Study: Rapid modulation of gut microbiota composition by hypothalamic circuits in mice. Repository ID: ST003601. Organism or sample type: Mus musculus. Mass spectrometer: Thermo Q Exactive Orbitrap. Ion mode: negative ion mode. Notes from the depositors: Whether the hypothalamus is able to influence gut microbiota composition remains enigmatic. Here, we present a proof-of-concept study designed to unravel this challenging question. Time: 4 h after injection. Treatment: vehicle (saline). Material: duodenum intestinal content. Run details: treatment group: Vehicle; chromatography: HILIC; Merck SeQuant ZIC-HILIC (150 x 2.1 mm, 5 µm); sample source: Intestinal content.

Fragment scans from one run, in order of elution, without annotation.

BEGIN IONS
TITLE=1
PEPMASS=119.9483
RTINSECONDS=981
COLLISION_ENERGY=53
61.9883 100
91.9940 27
91.9882 23
111.1377 13
79.9830 12
78.8943 11
58.9748 11
71.0597 10
55.9855 10
END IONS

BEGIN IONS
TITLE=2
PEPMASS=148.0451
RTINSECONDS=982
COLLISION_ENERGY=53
104.4236 100
81.2591 95
90.6325 95
141.9083 94
80.9056 93
86.7281 91
70.7424 85
60.4971 85
51.6557 82
54.8734 77
51.3265 77
END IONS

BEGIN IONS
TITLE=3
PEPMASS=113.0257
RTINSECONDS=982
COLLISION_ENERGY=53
68.9959 100
END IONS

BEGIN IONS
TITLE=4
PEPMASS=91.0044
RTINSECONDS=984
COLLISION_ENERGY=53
70.7451 100
75.7457 94
73.9889 89
53.2805 74
END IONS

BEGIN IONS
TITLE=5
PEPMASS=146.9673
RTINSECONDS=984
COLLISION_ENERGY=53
61.9884 100
END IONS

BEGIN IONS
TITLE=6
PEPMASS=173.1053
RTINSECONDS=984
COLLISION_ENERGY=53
131.0842 100
154.9488 27
76.9704 14
81.0752 7
END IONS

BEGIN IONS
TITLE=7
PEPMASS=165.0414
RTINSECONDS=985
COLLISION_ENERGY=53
78.9595 100
96.9613 73
147.1093 52
98.8515 49
154.8714 45
END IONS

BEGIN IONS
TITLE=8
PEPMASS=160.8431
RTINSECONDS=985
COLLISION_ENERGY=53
73.0298 100
160.8436 97
101.0252 57
71.0142 50
59.0138 50
85.0299 36
END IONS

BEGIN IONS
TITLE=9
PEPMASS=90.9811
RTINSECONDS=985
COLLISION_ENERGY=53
83.9382 100
79.0161 92
55.9347 91
END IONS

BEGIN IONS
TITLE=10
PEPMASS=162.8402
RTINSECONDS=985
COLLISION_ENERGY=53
162.8413 100
100.0576 95
61.9883 83
91.9904 60
72.0342 53
89.8871 45
END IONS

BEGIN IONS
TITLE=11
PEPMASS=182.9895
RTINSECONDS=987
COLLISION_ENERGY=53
68.9959 100
112.9870 26
END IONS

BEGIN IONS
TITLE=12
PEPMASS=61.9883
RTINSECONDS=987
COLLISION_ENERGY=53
61.9883 100
END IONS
